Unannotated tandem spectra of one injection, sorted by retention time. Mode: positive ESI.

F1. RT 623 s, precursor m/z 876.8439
239.2364 2
263.2370 4
264.2399 3
265.2509 3
266.2559 2
313.2729 2
314.2770 2
551.5018 2
552.5069 3
573.4853 3
574.4912 9
575.5013 40
576.5055 85
577.5096 100
578.5203 80
579.5244 78
580.5370 2
581.5406 2
601.5188 30
602.5215 89
603.5244 93
604.5384 11
605.5413 13
841.7560 6
858.7642 2
859.7672 33
873.7785 4
874.0190 6

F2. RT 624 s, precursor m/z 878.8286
59.0627 2
263.2377 2
264.2399 3
265.2503 4
266.2551 2
574.4896 5
575.5003 24
576.5071 62
577.5118 93
578.5187 100
579.5233 97
580.5292 38
581.5303 24
601.5184 15
602.5240 58
603.5270 86
604.5293 56
605.5335 40
606.5433 4
607.5455 3
843.7618 2
859.7695 4
861.7708 17
876.0233 2
876.7979 7

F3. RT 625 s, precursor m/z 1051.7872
195.0355 25
941.8364 5
955.7029 2
955.7764 100
1051.7914 17

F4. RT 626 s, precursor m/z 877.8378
263.2375 4
265.2520 3
549.4884 4
553.5107 3
561.4891 13
563.5056 78
565.5212 63
574.4915 4
575.5045 84
576.5073 30
577.5161 85
578.5192 54
579.5274 36
580.5302 31
581.5439 5
582.5494 4
589.5208 100
591.5359 14
601.5231 5
602.5247 23
603.5312 88
604.5321 49
605.5447 7
606.5439 5
842.7628 3
860.7715 17
862.7855 12
875.0262 4

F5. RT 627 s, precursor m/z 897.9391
263.2395 2
265.2518 3
327.2905 1
339.2933 2
561.4916 2
563.5014 2
573.4863 2
575.5035 16
577.5198 2
587.5064 3
589.5205 100
591.5363 64
601.5209 56
603.5355 28
615.5352 16
617.5479 8
629.5519 4
853.7689 1
871.7794 5
880.7537 1
888.8038 28

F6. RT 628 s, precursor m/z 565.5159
195.0358 22
225.2197 1
239.2376 1
253.2512 1
268.9491 2
295.0038 1
310.9969 4
329.0081 9
353.0414 3
371.0539 69
559.7221 1
561.4966 25
561.7488 1
563.5027 65
563.7356 1
565.5190 100

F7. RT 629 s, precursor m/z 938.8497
269.2256 3
287.2370 4
293.2277 2
311.2382 4
313.2536 2
339.2880 2
341.3047 3
355.3209 3
577.5175 4
579.5354 100
589.5198 3
591.5309 14
593.5490 3
603.5357 7
605.5497 9
617.5511 55
619.5666 3
623.5051 44
625.5191 6
637.5172 6
639.5328 11
641.5510 9
651.5362 43
665.5482 3
856.7448 23
907.7791 8
921.7913 25
924.8030 53

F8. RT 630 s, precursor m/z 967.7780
59.0631 10
617.5499 3
639.5369 1
641.5574 1
856.7411 2
858.7565 2
882.7576 8
907.7157 1
921.7792 2
938.8182 17
943.7769 100

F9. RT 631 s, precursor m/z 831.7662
219.0544 2
395.0742 8
552.5154 2
553.5063 3
573.4836 2
574.4927 5
575.4897 7
587.6624 3
589.5179 100
589.5817 2
591.5314 97
829.1115 2
829.1494 2

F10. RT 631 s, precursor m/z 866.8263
59.0634 23
60.0651 1
550.4789 2
551.5024 2
552.5206 2
553.5151 2
565.5132 2
566.5204 2
568.5283 2
574.4950 2
577.5218 10
578.5225 4
579.5314 2
583.5291 5
584.5308 2
589.5182 11
590.5199 2
591.5341 14
591.5876 2
592.5363 3
609.5425 5
610.5541 1
781.5535 2
830.7337 6
831.5709 2
831.7346 100
863.0626 2
864.7949 2

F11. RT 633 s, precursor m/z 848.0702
551.5021 53
552.5015 1
554.5082 1
573.4844 4
653.5540 14
827.0919 2
829.5189 2
829.5676 1
829.7269 100

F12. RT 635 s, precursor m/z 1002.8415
577.5171 4
603.5250 2
605.5518 2
625.5204 1
631.5674 1
651.5292 2
653.5734 1
655.5724 2
673.5060 1
881.7610 2
907.7851 1
908.7780 18
935.8104 2
942.7857 1
952.8236 5
952.8561 3
957.7918 100
985.8135 2
993.7585 10
993.8212 2
993.8676 11
1002.8465 27

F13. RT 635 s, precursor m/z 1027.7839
195.0354 16
577.5216 6
603.5218 2
603.5503 2
605.5451 3
631.5630 1
651.5340 2
653.5554 2
655.5684 4
657.5811 5
681.5826 2
703.5629 2
729.5931 1
881.7664 4
908.7812 20
908.8276 2
935.8206 2
952.8331 8
957.7862 100
967.7963 2
985.8641 1
993.7639 9
993.8592 13
1002.7158 2
1002.7781 4
1002.8528 37
1002.9404 1
1027.7931 11

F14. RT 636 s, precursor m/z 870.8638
239.2377 2
264.2656 2
265.2518 2
537.4914 2
549.4900 7
551.5029 8
563.5020 16
565.5199 79
577.5200 88
579.5329 4
591.5356 100
593.5531 6
605.5524 9
614.6273 2
619.5683 2
847.7740 1
864.8033 72
870.8615 12

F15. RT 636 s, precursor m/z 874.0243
264.2679 2
549.4854 2
551.4968 2
563.5003 3
565.5190 18
573.4847 2
575.5021 3
576.5076 3
577.5186 16
577.5533 1
591.5355 24
599.4958 1
599.5140 1
600.5031 3
605.5437 2
614.5175 1
614.6321 2
864.8018 19
869.7638 2
870.7598 100
870.8612 6
870.9280 1

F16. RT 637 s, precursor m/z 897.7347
262.2523 1
264.2693 1
575.5015 1
576.5046 1
597.4865 1
599.5034 2
600.5045 1
625.5136 1
880.7538 1
881.7578 35
894.9087 1
897.7427 100

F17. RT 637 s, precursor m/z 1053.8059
195.0353 26
263.2373 2
265.2543 3
291.2689 1
293.2842 2
339.2913 2
367.3203 1
573.4921 1
575.5034 3
577.5106 1
599.5117 3
601.5193 74
603.5364 35
605.5498 7
606.5583 1
607.5474 1
627.5350 28
629.5518 100
631.5683 83
655.5645 6
657.5873 2
893.8007 3
911.8120 13
928.8347 12
1053.8020 20

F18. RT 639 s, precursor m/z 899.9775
265.2545 3
339.2900 1
563.5033 4
575.5036 24
577.5170 26
578.5244 2
589.5181 22
591.5350 100
593.5491 29
599.5037 2
600.5070 5
601.5192 4
602.5231 7
603.5351 61
605.5484 10
617.5504 42
619.5679 5
626.5231 1
631.5657 3
873.7918 2
882.7635 4
890.8151 24

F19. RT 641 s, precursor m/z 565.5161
195.0352 17
239.2380 1
253.2513 1
268.9494 2
310.9967 4
329.0080 9
339.2906 5
353.0438 1
371.0543 51
480.3109 3
563.5386 100
565.5208 69

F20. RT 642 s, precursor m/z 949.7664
287.2348 1
593.5507 3
604.5401 1
605.5512 1
606.5439 1
607.5718 1
619.5681 10
625.5235 3
639.5291 2
641.5551 2
643.5721 1
653.5489 1
667.5574 1
855.7547 1
858.7620 6
883.7657 1
923.8102 3
933.7933 13
940.7584 5
940.8320 55
949.7729 100

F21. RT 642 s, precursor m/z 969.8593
59.0627 4
619.5693 2
645.5820 2
651.5316 1
665.5497 1
667.5618 1
669.5755 1
881.7584 3
883.7795 1
884.7773 41
908.7773 1
940.7843 1
940.8404 1
949.7751 14
966.8421 33
969.8609 100

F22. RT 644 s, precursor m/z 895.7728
59.0628 2
239.2380 4
247.2444 1
265.2540 4
267.2700 3
313.2752 2
341.3067 2
551.5040 13
575.7006 1
577.5194 93
579.5342 82
603.6426 1
605.5509 100
607.5676 2
895.7816 72

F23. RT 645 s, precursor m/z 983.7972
577.5187 2
605.5502 2
617.5526 1
916.8348 5
920.8347 1
921.8378 100
966.8526 1
983.8076 25

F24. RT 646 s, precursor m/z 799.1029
217.0175 26
393.0351 3
411.0470 33
579.7078 2
580.5390 2
581.5422 100
587.0618 2
587.5378 19
605.0290 1
605.0768 10
781.0925 2
799.1047 3

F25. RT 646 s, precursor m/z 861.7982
551.5055 2
561.5253 4
563.5443 10
564.5433 3
565.5500 1
573.4891 3
575.5054 2
577.5200 9
579.5364 13
581.5460 1
587.5386 9
588.5410 4
589.5576 2
601.5208 3
602.5258 1
605.5502 11
843.7943 2
844.7830 2
857.7606 100
861.7938 43

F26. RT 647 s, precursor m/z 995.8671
577.5228 1
605.5475 2
607.5672 1
627.5352 1
631.5659 1
633.5832 3
653.5503 3
659.5941 2
660.5935 1
909.7886 2
910.7941 85
935.8076 2
937.8222 3
942.8452 1
954.8510 16
959.8066 100
995.8776 23

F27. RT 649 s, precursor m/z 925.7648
591.5425 2
591.5712 1
592.5410 3
603.5361 5
604.5383 11
605.5491 1
606.5554 1
617.5508 1
618.5504 1
619.5657 9
620.5696 19
621.5820 1
622.5818 1
625.5191 1
631.5615 1
632.5651 2
646.5764 1
902.8222 1
909.7897 29
919.7252 1
919.7770 2
919.8501 52
922.8561 1
925.7704 100

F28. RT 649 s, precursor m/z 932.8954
575.5052 4
576.5045 10
577.5093 9
601.5185 6
602.5219 19
603.5303 47
604.5388 63
605.5421 64
606.5536 15
607.5574 16
620.5734 5
629.5519 17
630.5540 57
631.5599 83
632.5704 63
633.5756 85
634.5854 55
635.5886 59
658.5849 12
659.5911 15
897.8232 5
909.7875 12
915.8325 31
919.8525 25
925.7700 100
929.9091 6

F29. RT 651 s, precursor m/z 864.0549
267.2694 1
563.5394 8
564.5436 15
576.5132 1
577.5197 5
578.5222 7
579.5276 3
580.5268 2
589.5533 10
590.5609 23
604.5443 1
605.5420 2
606.5449 3
607.5649 100
846.8083 6

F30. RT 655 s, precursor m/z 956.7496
315.2686 6
341.3061 3
573.4899 4
575.5037 3
579.5392 2
599.5037 16
601.5225 8
605.5536 4
607.5676 39
627.5346 6
629.5510 5
633.5836 5
655.5679 65
657.5818 13
659.5978 29
661.6164 6
683.6002 10
685.6163 3
871.7755 22
887.7838 5
897.7916 100
921.8313 4
939.8423 42
953.8337 4
956.7445 14

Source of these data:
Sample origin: Rattus norvegicus
Preparation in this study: Lipid extraction from supraspinatus muscle.
Setting: left shoulder
Material: supraspinatus muscle
Time: 30 days after surgery
Health: rotator cuff tear
Data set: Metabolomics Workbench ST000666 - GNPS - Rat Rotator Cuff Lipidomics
